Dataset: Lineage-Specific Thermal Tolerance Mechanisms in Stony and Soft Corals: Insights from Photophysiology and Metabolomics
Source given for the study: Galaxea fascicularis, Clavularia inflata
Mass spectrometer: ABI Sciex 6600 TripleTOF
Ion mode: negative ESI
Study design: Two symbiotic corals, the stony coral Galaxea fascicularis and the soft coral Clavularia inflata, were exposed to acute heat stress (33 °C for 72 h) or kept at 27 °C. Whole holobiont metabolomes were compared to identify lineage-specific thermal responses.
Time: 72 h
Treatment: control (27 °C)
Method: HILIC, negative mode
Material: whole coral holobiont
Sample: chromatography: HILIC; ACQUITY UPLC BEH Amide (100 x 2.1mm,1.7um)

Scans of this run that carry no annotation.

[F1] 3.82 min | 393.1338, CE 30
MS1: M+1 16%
59.0142,16|152.0376,100

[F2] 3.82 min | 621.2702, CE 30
577.2465,100|621.2794,6

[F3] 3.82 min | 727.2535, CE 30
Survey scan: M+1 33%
152.0383,24|226.0742,100

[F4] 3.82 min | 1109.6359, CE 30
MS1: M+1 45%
1049.6340,100

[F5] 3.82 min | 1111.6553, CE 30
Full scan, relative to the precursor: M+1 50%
1051.6455,100

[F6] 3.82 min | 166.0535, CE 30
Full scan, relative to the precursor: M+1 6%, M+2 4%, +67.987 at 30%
79.9566,100

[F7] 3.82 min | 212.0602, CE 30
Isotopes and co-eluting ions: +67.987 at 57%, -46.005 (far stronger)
44.9963,26|79.9583,100|136.0516,46

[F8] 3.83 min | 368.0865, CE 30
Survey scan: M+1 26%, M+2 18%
59.0150,46|157.0333,13|201.0257,100

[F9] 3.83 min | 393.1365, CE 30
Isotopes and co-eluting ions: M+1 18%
59.0148,26|152.0380,100

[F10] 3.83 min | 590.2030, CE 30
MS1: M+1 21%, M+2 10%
152.0361,12|226.0856,5|256.0866,100|435.2492,5

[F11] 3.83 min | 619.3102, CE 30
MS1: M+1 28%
284.9509,4|285.0000,7|575.2680,7|575.2938,27|619.3078,100

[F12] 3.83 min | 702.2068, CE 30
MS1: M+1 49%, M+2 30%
201.0252,100

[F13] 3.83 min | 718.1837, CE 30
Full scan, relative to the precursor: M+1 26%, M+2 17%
217.0066,100|384.0561,29

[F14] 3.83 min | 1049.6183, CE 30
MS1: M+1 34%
541.1785,9|795.3758,2|1049.6250,100

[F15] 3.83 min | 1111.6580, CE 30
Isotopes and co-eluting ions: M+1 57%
1051.6427,100

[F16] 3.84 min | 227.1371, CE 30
59.0143,100|60.0178,17|79.9577,36|80.9570,4|152.0393,42|153.0399,90

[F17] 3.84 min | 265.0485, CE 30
59.0168,51|79.9533,38|96.9615,100|106.9802,94

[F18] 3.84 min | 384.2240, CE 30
59.0143,15|173.0108,20|217.0023,100|384.2241,5

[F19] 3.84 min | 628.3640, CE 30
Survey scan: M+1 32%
201.0249,1|300.1706,1|598.3511,13|610.3576,3|626.3684,1|628.3658,100

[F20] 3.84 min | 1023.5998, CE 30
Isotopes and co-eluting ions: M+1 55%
383.1257,1|541.1724,10|559.1797,4|769.3551,1|769.3870,15|787.3857,3|795.3659,2|795.3879,1|795.4094,8|813.3969,1|1023.5969,100

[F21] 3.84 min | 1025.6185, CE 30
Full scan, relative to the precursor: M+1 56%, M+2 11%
524.2717,1|559.1670,2|559.1948,2|769.3566,4|769.3977,7|787.4271,13|797.4064,8|797.4470,1|1023.6172,7|1025.6317,100

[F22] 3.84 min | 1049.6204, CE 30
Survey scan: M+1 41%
541.1669,11|795.4055,7|797.4252,26|813.4069,14|1025.6113,12|1049.6129,100

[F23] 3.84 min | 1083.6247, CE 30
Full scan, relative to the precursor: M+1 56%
769.4143,7|1023.6094,100

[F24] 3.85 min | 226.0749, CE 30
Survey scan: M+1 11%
59.0152,81|79.9582,42|152.0392,100

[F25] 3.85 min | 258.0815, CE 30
59.0150,57|69.0355,15|80.9665,33|82.9582,34|138.9898,58|184.0456,100

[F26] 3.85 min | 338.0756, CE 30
59.0135,6|59.0195,5|80.9681,11|136.9932,20|248.9752,100

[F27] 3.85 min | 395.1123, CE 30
59.0155,36|60.9930,30|79.9546,7|79.9606,15|106.9803,58|152.0359,25|154.0303,17|159.0308,14|166.0522,100|274.9375,47

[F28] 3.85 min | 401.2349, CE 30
59.0148,71|129.0724,35|130.0871,18|136.9935,24|313.2234,100|357.2150,78|371.2205,20

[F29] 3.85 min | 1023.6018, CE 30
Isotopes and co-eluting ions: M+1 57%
397.1475,1|541.1537,2|559.1673,3|647.2931,2|647.3323,1|769.3643,2|769.4005,7|787.3926,1|787.4152,1|795.3945,5|795.4219,4|813.4128,2|1023.6088,100

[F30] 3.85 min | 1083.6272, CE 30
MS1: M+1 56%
1023.6079,100

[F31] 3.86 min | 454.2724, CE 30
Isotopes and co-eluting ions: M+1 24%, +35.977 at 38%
366.2515,100

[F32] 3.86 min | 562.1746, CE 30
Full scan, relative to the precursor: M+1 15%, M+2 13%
60.9924,6|106.9803,46|166.0556,100|184.0582,20|226.0754,33|228.0636,89|274.0424,55

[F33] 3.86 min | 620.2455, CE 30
285.9709,5|295.9901,43|560.2382,20|575.2856,20|576.2861,100|576.3134,7

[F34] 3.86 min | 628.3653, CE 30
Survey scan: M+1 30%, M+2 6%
330.1790,1|598.3601,18|610.3524,4|628.3670,100

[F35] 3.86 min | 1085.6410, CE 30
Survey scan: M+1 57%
1025.6292,100

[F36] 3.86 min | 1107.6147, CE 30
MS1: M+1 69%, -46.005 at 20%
1025.6367,38|1025.6738,16|1047.5336,17|1047.5823,100|1047.6298,11

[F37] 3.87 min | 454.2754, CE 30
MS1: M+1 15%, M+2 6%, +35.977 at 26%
136.9908,18|155.0799,8|166.1003,5|208.1199,11|227.1091,9|227.1402,7|251.1431,10|324.1997,9|350.2557,29|365.1910,7|368.2666,12|382.2098,7|392.2708,35|410.2835,47|412.2508,54|412.3093,10|436.2607,5|454.2725,100

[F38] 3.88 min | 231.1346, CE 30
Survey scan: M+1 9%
61.9880,100

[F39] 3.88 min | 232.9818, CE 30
233.1505,40|233.1570,100

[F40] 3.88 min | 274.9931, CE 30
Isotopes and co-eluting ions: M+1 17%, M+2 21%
59.0140,67|117.0036,86|158.9607,100|170.9247,41

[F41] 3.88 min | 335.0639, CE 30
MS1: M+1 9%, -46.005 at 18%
125.0391,100

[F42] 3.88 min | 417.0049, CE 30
59.0140,100

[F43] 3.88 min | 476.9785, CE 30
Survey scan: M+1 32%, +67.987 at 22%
61.9887,20|334.9436,71|374.9292,100|416.9510,79

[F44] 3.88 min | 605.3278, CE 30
152.9908,7|599.2884,19|599.3181,100|605.3290,26

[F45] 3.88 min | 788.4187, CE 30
788.4117,100

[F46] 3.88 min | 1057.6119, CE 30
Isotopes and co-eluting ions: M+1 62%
787.4023,8|997.5667,38|997.6066,100|997.6556,4

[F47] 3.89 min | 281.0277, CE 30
59.0123,100|61.9914,51

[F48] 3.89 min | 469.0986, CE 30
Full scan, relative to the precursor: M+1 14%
112.9839,10|217.0436,14|231.0366,77|469.0959,100

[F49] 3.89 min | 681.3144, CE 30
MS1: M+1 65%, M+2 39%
355.0217,11|599.3139,100|621.2817,26|621.3115,9

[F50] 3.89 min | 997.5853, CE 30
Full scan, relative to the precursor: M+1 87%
559.1731,7|769.3847,21|769.4128,13|787.3999,4|997.5859,100

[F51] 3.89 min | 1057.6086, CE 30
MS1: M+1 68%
997.5615,9|997.6014,100

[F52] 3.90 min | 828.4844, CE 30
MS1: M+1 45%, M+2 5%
61.9898,1|106.9791,1|405.2657,1|708.2449,1|754.5583,5|766.8373,1|798.4883,3|828.4813,100

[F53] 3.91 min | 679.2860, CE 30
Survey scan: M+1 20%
106.9830,42|170.9981,35|619.2610,100

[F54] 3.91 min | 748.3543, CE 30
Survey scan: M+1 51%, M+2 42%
61.9867,26|685.3595,100|685.4015,26|688.2737,26|748.3464,64

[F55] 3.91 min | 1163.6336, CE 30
1163.6201,100|1163.6930,7|1163.7408,7

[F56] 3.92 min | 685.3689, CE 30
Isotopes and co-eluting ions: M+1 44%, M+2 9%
597.3085,11|685.3720,100

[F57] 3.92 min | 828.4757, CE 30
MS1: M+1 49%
774.7992,2|798.4566,3|825.8881,2|828.4822,100

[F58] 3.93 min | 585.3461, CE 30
61.9893,9|405.2560,11|585.3391,100

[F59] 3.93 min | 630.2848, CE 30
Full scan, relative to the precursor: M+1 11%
570.2421,52|570.2663,100|570.2822,13|586.2713,26|630.2817,64

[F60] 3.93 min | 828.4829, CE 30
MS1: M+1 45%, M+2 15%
768.4727,3|798.4620,3|798.5181,1|828.4806,100

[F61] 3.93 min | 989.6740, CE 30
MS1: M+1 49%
986.5482,1|989.6807,100

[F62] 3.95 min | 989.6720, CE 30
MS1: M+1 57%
971.6877,2|986.4908,1|989.6719,100

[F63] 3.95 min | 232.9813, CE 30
59.0152,16|98.9889,15|117.0037,32|129.0267,7|136.9365,35|154.9395,15|154.9514,100|170.9805,12|172.9026,8|172.9670,35|188.9349,16|196.9743,4

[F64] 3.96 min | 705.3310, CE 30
141.0519,6|289.1810,8|307.1915,100|397.1188,6|397.1379,12|415.1453,94|705.3225,9

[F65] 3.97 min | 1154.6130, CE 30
1154.5148,4|1154.6182,100|1154.7889,1

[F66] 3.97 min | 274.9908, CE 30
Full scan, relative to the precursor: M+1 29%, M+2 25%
59.0157,60|98.9919,39|115.0230,15|117.0032,61|158.9650,29|159.0113,47|159.0242,18|170.9255,6|174.9918,79|188.9483,25|196.9646,26|212.9369,39|214.9175,56|214.9715,100|230.9507,49|232.9340,28|238.9730,84|256.9791,61

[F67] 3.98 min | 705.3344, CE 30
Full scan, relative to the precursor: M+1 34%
119.0390,6|271.1634,5|307.1890,100|397.1170,14|397.1314,34|415.1485,95|415.1876,9

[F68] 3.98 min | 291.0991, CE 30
59.0128,11|109.0397,43|109.0482,10|119.0466,10|127.0513,95|131.0051,55|141.0657,8|156.9825,12|174.9939,25|212.9328,80|230.9528,43|254.9503,100|272.9688,16

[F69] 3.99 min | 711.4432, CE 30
61.9870,4|711.4410,100

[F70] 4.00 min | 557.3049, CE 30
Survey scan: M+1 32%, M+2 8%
241.0094,2|272.9617,3|332.9787,2|377.2369,3|377.2609,2|513.2816,1|520.8681,2|557.3087,100

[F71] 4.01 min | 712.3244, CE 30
406.2145,1|668.3219,2|712.3290,100

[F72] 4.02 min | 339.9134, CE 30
80.9203,21|248.9809,100

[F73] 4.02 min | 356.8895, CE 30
59.0132,42|61.9902,13|184.9414,25|186.9094,20|212.9440,11|230.8944,6|230.9552,50|238.9696,23|256.9663,18|256.9856,100|274.9403,9|274.9875,24

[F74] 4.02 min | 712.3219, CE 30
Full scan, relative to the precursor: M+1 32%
712.3069,8|712.3372,100|712.3893,3|712.4061,12|712.4380,4|712.4867,1
